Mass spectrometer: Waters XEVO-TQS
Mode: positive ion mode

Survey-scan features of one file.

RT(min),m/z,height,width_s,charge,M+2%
0.79,527.094,1.3e7,13,-,-
0.79,526.838,1.2e7,13,-,-
0.79,527.286,9.2e6,13,-,-
0.90,155.160,8.3e6,13,-,-
0.90,58.705,8.2e6,82,-,-
0.90,97.748,8.0e6,66,-,-
0.90,122.070,7.9e6,22,-,-
0.90,185.115,7.2e6,66,-,-
0.90,184.795,7.1e6,44,-,-
0.90,184.731,7.0e6,41,-,-
0.90,155.224,6.5e6,25,-,-
0.90,337.063,6.0e6,16,-,-
0.90,176.730,5.9e6,47,-,-
1.16,146.840,9.1e6,51,-,-
1.21,210.845,2.2e7,32,-,-
1.21,144.664,1.7e7,47,-,-
1.21,144.856,1.7e7,47,-,-
1.21,144.984,1.6e7,54,-,-
1.21,144.792,1.5e7,51,-,-
1.21,251.680,1.5e7,38,-,-
1.21,228.062,8.4e6,41,-,-
1.21,210.397,7.9e6,13,-,-
1.27,211.037,1.9e7,35,-,-
1.27,210.781,1.8e7,35,-,-
1.27,251.616,1.6e7,25,-,-
1.27,211.165,1.5e7,28,-,-
1.27,251.744,1.4e7,35,-,-
1.27,198.428,1.3e7,51,-,-
1.27,144.536,1.1e7,54,-,-
1.27,183.131,1.1e7,47,-,-
1.27,227.742,8.9e6,32,-,-
1.27,146.648,7.4e6,47,-,-
1.27,186.907,6.1e6,44,-,-
1.27,187.099,5.8e6,35,-,-
1.32,145.112,1.6e7,47,-,-
1.32,183.835,1.4e7,51,-,-
1.32,144.600,1.4e7,54,-,-
1.32,184.155,1.2e7,51,-,-
1.32,183.643,1.1e7,51,-,-
1.32,184.219,8.1e6,47,-,-
1.32,187.035,6.2e6,22,-,-
1.32,309.733,6.2e6,38,-,-
1.37,201.052,1.8e7,51,-,-
1.37,144.728,1.7e7,47,-,-
1.37,183.579,9.0e6,51,-,-
1.37,147.032,8.2e6,51,-,-
1.37,147.096,7.7e6,47,-,-
1.37,146.776,7.4e6,54,-,-
1.37,228.126,6.8e6,44,-,-
1.37,186.843,6.1e6,25,-,-
1.37,310.053,5.9e6,44,-,-
1.37,183.259,5.9e6,47,-,-
1.42,200.860,1.9e7,51,-,-
1.42,200.604,1.5e7,47,-,-
1.42,201.884,9.4e6,51,-,-
1.42,202.012,8.3e6,51,-,-
1.42,145.240,7.1e6,44,-,-
1.48,198.492,2.4e7,51,-,-
1.48,306.981,1.0e7,44,-,-
1.48,306.853,9.1e6,47,-,-
1.48,226.078,6.8e6,16,-,-
1.48,211.741,6.7e6,22,-,-
1.48,59.281,6.3e6,57,-,-
1.48,123.734,5.8e6,41,-,-
1.53,158.105,2.8e7,51,-,-
1.53,157.529,2.3e7,51,-,-
1.53,200.924,1.9e7,51,-,-
1.53,201.244,9.4e6,51,-,-
1.53,140.567,6.3e6,47,-,-
1.53,305.124,6.3e6,35,-,-
1.58,157.913,3.3e7,51,-,-
1.58,333.223,3.1e7,25,-,-
1.58,157.977,3.0e7,51,-,-
1.58,333.031,2.8e7,32,-,-
1.58,332.967,2.7e7,28,-,-
1.58,332.903,2.5e7,28,-,-
1.58,201.116,1.9e7,51,-,-
1.58,331.623,1.8e7,32,-,-
1.58,183.963,1.3e7,44,-,-
1.58,304.356,1.1e7,28,-,-
1.58,306.917,9.2e6,47,-,-
1.58,360.937,8.0e6,38,-,-
1.58,333.607,7.4e6,22,-,-
1.58,306.533,6.9e6,47,-,-
1.63,332.199,1.1e8,28,-,-
1.63,332.135,1.1e8,28,-,-
1.63,332.071,1.0e8,32,-,-
1.63,332.007,1.0e8,32,-,-
1.63,332.263,1.0e8,32,-,-
1.63,331.943,9.9e7,28,-,-
1.63,332.327,9.8e7,28,-,-
1.63,331.879,9.3e7,28,-,-
1.63,332.391,8.3e7,35,-,-
1.63,331.815,8.2e7,32,-,-
1.63,332.455,7.6e7,28,-,-
1.63,331.751,6.6e7,32,-,-
1.63,332.519,5.8e7,25,-,-
1.63,331.687,4.5e7,32,-,-
1.63,332.583,3.2e7,28,-,-
1.63,333.159,3.1e7,32,-,-
